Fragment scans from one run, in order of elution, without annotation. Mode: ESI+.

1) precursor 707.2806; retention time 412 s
|质荷比|相对强度|
|---|---|
|261.1872|197|
|317.1969|171|
|345.2664|214|
|363.1370|195|
|365.1406|1000|
|379.1981|203|
|513.7933|171|
|534.2849|195|
|547.1678|252|
|627.3855|171|

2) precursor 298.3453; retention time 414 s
|质荷比|相对强度|
|---|---|
|167.0043|128|
|186.2263|96|
|195.1165|74|
|224.0428|128|
|226.9649|86|
|227.0650|85|
|238.1698|75|
|239.1798|74|
|278.1412|76|
|298.3441|1000|

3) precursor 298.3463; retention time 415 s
|质荷比|相对强度|
|---|---|
|165.9762|198|
|186.2180|166|
|198.0401|171|
|199.1514|143|
|213.1306|121|
|225.0517|101|
|237.0455|174|
|268.0172|112|
|269.0351|150|
|298.3445|1000|

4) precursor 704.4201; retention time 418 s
|质荷比|相对强度|
|---|---|
|184.0725|30|
|510.2516|22|
|591.3401|105|
|592.3427|34|
|606.3574|20|
|660.4003|50|
|661.3922|23|
|686.4114|26|
|686.4523|20|
|704.4194|1000|

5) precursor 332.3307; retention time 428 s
|质荷比|相对强度|
|---|---|
|209.0583|150|
|218.9130|116|
|225.0331|156|
|231.0894|98|
|233.1331|113|
|240.2655|1000|
|241.2659|240|
|249.0833|93|
|262.1549|105|
|268.1139|108|

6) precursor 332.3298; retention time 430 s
|质荷比|相对强度|
|---|---|
|171.1142|109|
|212.1497|117|
|240.2680|819|
|241.2741|266|
|287.0292|122|
|295.1328|122|
|301.1770|113|
|301.2242|115|
|312.1419|117|
|332.3284|1000|

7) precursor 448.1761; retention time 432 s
|质荷比|相对强度|
|---|---|
|225.1647|130|
|269.1856|154|
|270.1445|161|
|393.1886|148|
|404.1838|1000|
|406.1867|130|
|427.3556|196|
|445.3695|157|
|446.2212|170|
|448.1771|801|

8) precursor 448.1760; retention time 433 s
|质荷比|相对强度|
|---|---|
|173.1358|190|
|255.2120|54|
|262.1858|68|
|287.2006|80|
|321.0877|64|
|345.1921|57|
|404.1826|1000|
|405.1907|96|
|406.1816|72|
|448.1776|781|

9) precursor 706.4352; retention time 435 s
|质荷比|相对强度|
|---|---|
|184.0726|147|
|294.1667|25|
|448.1723|39|
|547.3446|34|
|593.3541|123|
|594.3540|34|
|662.4174|31|
|686.0941|26|
|704.4905|30|
|706.4354|1000|

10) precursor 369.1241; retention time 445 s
|质荷比|相对强度|
|---|---|
|167.0811|112|
|193.1194|127|
|196.0903|113|
|232.1286|112|
|243.0498|95|
|244.0559|124|
|253.1090|110|
|261.0683|145|
|308.3260|113|
|369.1273|1000|

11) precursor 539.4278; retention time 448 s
|质荷比|相对强度|
|---|---|
|173.1205|129|
|187.1239|100|
|250.0468|115|
|281.2078|1000|
|282.2114|274|
|283.2539|175|
|315.1772|127|
|340.3204|372|
|399.1916|116|
|403.1974|102|

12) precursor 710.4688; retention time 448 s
|质荷比|相对强度|
|---|---|
|270.1438|553|
|292.2253|1000|
|310.2359|376|
|351.2638|266|
|362.2546|227|
|379.2583|331|
|430.2680|659|
|448.2794|618|
|449.2803|211|
|466.2849|445|

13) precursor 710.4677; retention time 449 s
|质荷比|相对强度|
|---|---|
|245.1877|531|
|292.2242|728|
|333.2560|261|
|361.2447|361|
|379.2545|543|
|380.2663|332|
|430.2728|306|
|448.2790|1000|
|466.2817|597|
|483.3163|273|

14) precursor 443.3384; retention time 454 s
|质荷比|相对强度|
|---|---|
|215.1748|103|
|229.0896|96|
|269.1933|94|
|271.1900|117|
|309.2891|102|
|331.1305|183|
|353.1512|102|
|367.1732|137|
|423.3198|115|
|443.3345|1000|

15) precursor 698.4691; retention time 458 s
|质荷比|相对强度|
|---|---|
|231.1749|297|
|266.2429|311|
|294.2404|1000|
|312.2559|662|
|353.2762|315|
|363.2657|472|
|381.2739|345|
|432.2825|446|
|450.2949|670|
|468.3086|369|

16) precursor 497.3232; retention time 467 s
|质荷比|相对强度|
|---|---|
|191.1787|129|
|235.2410|199|
|255.2169|162|
|273.1777|174|
|286.9888|140|
|291.0804|140|
|441.2398|177|
|442.3454|152|
|455.2590|149|
|497.3306|1000|

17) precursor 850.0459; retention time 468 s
|质荷比|相对强度|
|---|---|
|167.0888|32|
|184.0748|256|
|191.1536|26|
|685.4514|28|
|787.4335|29|
|807.9987|1000|
|809.0056|172|
|846.5502|28|
|846.5907|35|
|847.5942|52|

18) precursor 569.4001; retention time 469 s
|质荷比|相对强度|
|---|---|
|222.1133|40|
|291.1353|52|
|299.2591|89|
|327.2894|111|
|328.2914|39|
|335.1778|40|
|353.2027|41|
|413.3171|41|
|480.2498|46|
|569.4005|1000|

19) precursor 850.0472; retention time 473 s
|质荷比|相对强度|
|---|---|
|184.0731|123|
|313.2673|23|
|427.1489|17|
|488.3300|19|
|675.9705|37|
|797.5458|22|
|808.0004|1000|
|808.7608|23|
|809.0173|117|
|810.0037|25|

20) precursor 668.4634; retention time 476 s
|质荷比|相对强度|
|---|---|
|231.0684|238|
|276.1674|216|
|333.2667|214|
|352.3938|234|
|360.2118|303|
|410.3547|206|
|632.4328|407|
|632.4802|212|
|650.4524|1000|
|651.4606|375|

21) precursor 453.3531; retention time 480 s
|质荷比|相对强度|
|---|---|
|191.9910|210|
|201.1634|325|
|207.0038|1000|
|230.0086|196|
|255.0985|259|
|289.0794|391|
|375.3075|280|
|436.3677|201|
|451.3166|440|
|453.3499|221|

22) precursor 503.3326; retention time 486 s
|质荷比|相对强度|
|---|---|
|173.1312|149|
|229.0853|185|
|235.1600|155|
|255.0210|147|
|355.1968|177|
|421.1169|160|
|428.2275|227|
|485.3206|747|
|501.3640|196|
|503.3337|1000|

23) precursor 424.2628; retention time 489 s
|质荷比|相对强度|
|---|---|
|189.0902|59|
|223.1090|287|
|225.1239|241|
|249.1689|59|
|251.1418|1000|
|252.1464|248|
|253.1447|87|
|256.0283|106|
|301.1585|191|
|329.1862|114|

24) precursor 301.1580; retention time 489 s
|质荷比|相对强度|
|---|---|
|178.0807|79|
|180.0904|69|
|194.0712|118|
|195.0832|75|
|195.1192|84|
|205.1045|54|
|208.0870|165|
|223.1112|1000|
|224.1141|328|
|301.1580|238|

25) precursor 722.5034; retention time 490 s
|质荷比|相对强度|
|---|---|
|275.2112|249|
|313.2750|249|
|356.3562|340|
|510.4117|249|
|524.4340|492|
|528.4216|614|
|542.4380|1000|
|543.4449|422|
|579.3574|211|
|720.5104|220|

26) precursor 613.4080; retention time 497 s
|质荷比|相对强度|
|---|---|
|250.1456|76|
|503.2460|72|
|536.2745|70|
|539.2431|116|
|554.4058|53|
|567.2976|327|
|568.2977|93|
|594.2732|76|
|611.2880|113|
|613.4067|1000|

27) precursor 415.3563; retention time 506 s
|质荷比|相对强度|
|---|---|
|177.1334|1000|
|191.1445|428|
|199.1438|600|
|203.1790|557|
|217.1964|518|
|285.2257|449|
|295.2436|624|
|313.2542|622|
|397.3449|988|
|415.3541|619|

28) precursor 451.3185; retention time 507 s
|质荷比|相对强度|
|---|---|
|181.1024|60|
|256.2056|68|
|355.3142|56|
|359.3056|58|
|413.3409|58|
|417.3350|73|
|419.2245|75|
|434.3112|68|
|449.3454|66|
|451.3186|1000|

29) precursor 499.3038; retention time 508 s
|质荷比|相对强度|
|---|---|
|175.1459|31|
|229.0095|28|
|285.1774|32|
|335.2191|117|
|423.3219|45|
|424.3294|53|
|455.3531|31|
|483.3460|88|
|497.4828|56|
|499.3026|1000|

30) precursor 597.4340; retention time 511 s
|质荷比|相对强度|
|---|---|
|219.1640|60|
|227.1267|63|
|253.1939|70|
|270.1974|52|
|362.3694|62|
|485.4113|66|
|534.2664|119|
|579.4211|53|
|594.2827|54|
|597.4325|1000|

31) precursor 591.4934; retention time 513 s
|质荷比|相对强度|
|---|---|
|217.2094|213|
|252.1741|232|
|281.1460|270|
|310.2853|257|
|340.2990|228|
|341.3199|224|
|380.3665|259|
|533.2548|406|
|573.4414|241|
|591.4970|1000|

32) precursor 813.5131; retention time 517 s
|质荷比|相对强度|
|---|---|
|184.0723|279|
|279.1813|52|
|317.1999|38|
|519.2896|79|
|521.3155|48|
|577.2845|42|
|599.3118|40|
|757.4465|42|
|811.6163|51|
|813.5114|1000|

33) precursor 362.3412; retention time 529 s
|质荷比|相对强度|
|---|---|
|182.1550|282|
|196.1670|157|
|219.2065|130|
|236.1982|162|
|245.2246|356|
|263.2401|217|
|280.2596|274|
|281.2698|227|
|360.3561|187|
|362.3447|1000|

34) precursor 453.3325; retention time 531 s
|质荷比|相对强度|
|---|---|
|192.1182|88|
|217.1556|180|
|287.0669|114|
|291.1699|108|
|295.2315|113|
|313.2546|91|
|393.2303|102|
|406.3695|118|
|451.3013|100|
|453.3364|1000|

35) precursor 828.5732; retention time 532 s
|质荷比|相对强度|
|---|---|
|184.0728|1000|
|272.1552|66|
|348.1786|60|
|509.3665|59|
|517.3511|79|
|766.5248|55|
|768.5640|95|
|825.9719|313|
|826.9643|70|
|828.5616|117|

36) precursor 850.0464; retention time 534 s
|质荷比|相对强度|
|---|---|
|184.0740|36|
|377.3190|29|
|420.3447|46|
|423.3438|33|
|667.5064|36|
|716.7238|29|
|807.9991|1000|
|809.0001|140|
|847.5034|31|
|847.5929|43|

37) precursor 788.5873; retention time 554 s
|质荷比|相对强度|
|---|---|
|184.0735|1000|
|257.2272|60|
|274.2608|61|
|275.2323|88|
|290.2469|114|
|292.2638|101|
|300.2893|83|
|308.2563|67|
|556.5016|66|
|574.5204|59|

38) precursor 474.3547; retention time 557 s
|质荷比|相对强度|
|---|---|
|176.0713|70|
|199.1537|109|
|324.2792|92|
|362.2304|347|
|363.2328|79|
|364.2387|68|
|417.2975|72|
|471.3448|132|
|472.4976|71|
|474.3530|1000|

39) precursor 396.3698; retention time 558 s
|质荷比|相对强度|
|---|---|
|171.1204|310|
|173.1319|527|
|187.1458|320|
|199.1479|1000|
|213.1658|612|
|241.1919|429|
|247.2398|463|
|255.2109|489|
|329.3196|441|
|396.3712|671|

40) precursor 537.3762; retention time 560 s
|质荷比|相对强度|
|---|---|
|225.1047|177|
|297.2957|53|
|305.2303|54|
|313.2768|50|
|459.3552|77|
|495.3331|53|
|534.5524|47|
|535.3553|48|
|535.3911|54|
|537.3740|1000|

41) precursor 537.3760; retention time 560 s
|质荷比|相对强度|
|---|---|
|225.1075|460|
|281.1365|376|
|282.2747|263|
|313.2696|175|
|454.3633|175|
|534.3747|175|
|534.5037|162|
|535.5244|163|
|535.5585|168|
|537.3741|1000|

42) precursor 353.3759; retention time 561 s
|质荷比|相对强度|
|---|---|
|181.1774|22|
|199.9682|124|
|201.9648|22|
|270.2789|1000|
|271.2801|215|
|272.2779|24|
|273.1221|18|
|311.3302|21|
|318.0327|19|
|327.1205|25|

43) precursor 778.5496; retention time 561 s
|质荷比|相对强度|
|---|---|
|184.0732|1000|
|185.0771|94|
|566.4617|57|
|576.5411|56|
|584.4811|112|
|585.4831|84|
|598.4988|311|
|693.9966|161|
|719.5117|71|
|778.5502|55|

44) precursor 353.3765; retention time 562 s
|质荷比|相对强度|
|---|---|
|165.9774|150|
|199.9644|463|
|201.9587|217|
|204.1043|146|
|216.1032|164|
|254.1504|222|
|270.2811|1000|
|271.2854|395|
|272.1632|285|
|274.1705|134|

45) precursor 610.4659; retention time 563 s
|质荷比|相对强度|
|---|---|
|184.0706|29|
|244.1109|25|
|295.2070|35|
|337.1839|25|
|411.3572|26|
|540.4070|26|
|607.4280|42|
|608.4506|41|
|608.4965|26|
|610.4630|1000|

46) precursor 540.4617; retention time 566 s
|质荷比|相对强度|
|---|---|
|192.1181|226|
|237.1101|261|
|253.9882|199|
|271.2650|439|
|429.3631|333|
|504.4342|285|
|522.4476|585|
|523.4542|601|
|538.5253|363|
|540.4577|1000|

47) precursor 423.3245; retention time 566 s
|质荷比|相对强度|
|---|---|
|213.1217|169|
|230.1967|135|
|236.2461|129|
|249.1612|171|
|268.1804|118|
|279.1516|155|
|325.2112|138|
|393.3279|118|
|407.3758|135|
|423.3199|1000|

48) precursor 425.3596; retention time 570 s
|质荷比|相对强度|
|---|---|
|173.0987|42|
|191.1782|41|
|237.1656|33|
|245.1505|31|
|251.1816|32|
|275.2777|59|
|303.2719|48|
|393.3654|41|
|411.3638|44|
|425.3590|1000|

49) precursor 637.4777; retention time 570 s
|质荷比|相对强度|
|---|---|
|223.1405|623|
|251.1435|718|
|269.1499|1000|
|353.2102|797|
|363.2640|697|
|381.2759|820|
|423.2906|552|
|465.3362|673|
|553.4128|725|
|637.4770|541|

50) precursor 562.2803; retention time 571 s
|质荷比|相对强度|
|---|---|
|233.1492|56|
|247.2058|1000|
|248.2077|198|
|282.2782|271|
|299.3093|61|
|310.3087|297|
|356.1119|83|
|395.2939|76|
|506.2148|61|
|562.2819|175|

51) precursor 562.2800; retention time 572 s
|质荷比|相对强度|
|---|---|
|247.2061|694|
|248.2091|220|
|281.2955|129|
|282.2782|919|
|299.3048|194|
|309.3250|184|
|310.3100|1000|
|327.3335|80|
|356.1124|124|
|562.2817|138|

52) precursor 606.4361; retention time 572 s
|质荷比|相对强度|
|---|---|
|258.1505|70|
|276.1581|275|
|304.1547|181|
|322.1654|1000|
|323.1719|110|
|434.2869|194|
|435.2909|105|
|546.4191|129|
|547.4177|64|
|606.4301|211|

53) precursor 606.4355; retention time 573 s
|质荷比|相对强度|
|---|---|
|234.0714|77|
|262.1467|63|
|276.1573|268|
|280.1505|72|
|304.1539|269|
|322.1647|1000|
|323.1676|203|
|434.2862|133|
|435.2966|69|
|546.4131|123|

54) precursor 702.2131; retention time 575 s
|质荷比|相对强度|
|---|---|
|223.0638|303|
|225.0418|214|
|281.0494|189|
|285.0083|277|
|299.0620|524|
|341.0170|191|
|355.0690|1000|
|356.0724|368|
|357.0692|199|
|359.0264|420|

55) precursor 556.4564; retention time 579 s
|质荷比|相对强度|
|---|---|
|176.0894|203|
|188.0876|170|
|190.1128|197|
|439.3590|250|
|461.3474|161|
|520.4261|479|
|538.4395|875|
|539.4479|484|
|553.4536|154|
|556.4542|1000|

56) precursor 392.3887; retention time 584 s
|质荷比|相对强度|
|---|---|
|173.0927|127|
|205.1986|117|
|219.0622|94|
|224.1999|124|
|258.1622|95|
|269.2886|96|
|275.2758|156|
|293.2891|157|
|308.2935|181|
|392.3921|1000|

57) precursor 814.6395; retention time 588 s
|质荷比|相对强度|
|---|---|
|184.0726|338|
|243.2101|100|
|261.2204|185|
|278.2433|117|
|296.2554|113|
|634.5739|1000|
|635.5762|443|
|636.5815|122|
|652.5900|275|
|653.5832|83|

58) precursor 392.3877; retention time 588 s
|质荷比|相对强度|
|---|---|
|197.1248|139|
|208.1991|134|
|212.1999|203|
|225.1585|163|
|266.2836|136|
|302.1831|184|
|310.3105|169|
|374.2694|139|
|390.3656|238|
|392.3842|1000|

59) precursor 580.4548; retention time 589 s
|质荷比|相对强度|
|---|---|
|185.1039|281|
|192.1381|265|
|252.0505|218|
|264.1216|622|
|363.1711|655|
|364.1724|473|
|420.2341|233|
|423.3592|450|
|498.2716|222|
|580.4559|1000|

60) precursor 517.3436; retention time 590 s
|质荷比|相对强度|
|---|---|
|251.0465|541|
|307.1092|1000|
|308.1100|174|
|363.1713|700|
|364.1735|223|
|365.1815|63|
|407.2402|90|
|419.2400|83|
|514.4338|80|
|515.3578|89|

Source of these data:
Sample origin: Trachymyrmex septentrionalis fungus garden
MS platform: maXis
Sample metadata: extract: dichloromethane/methanol; method: C18 reversed phase, ESI, maXis Q-TOF; material: fungus garden
Study: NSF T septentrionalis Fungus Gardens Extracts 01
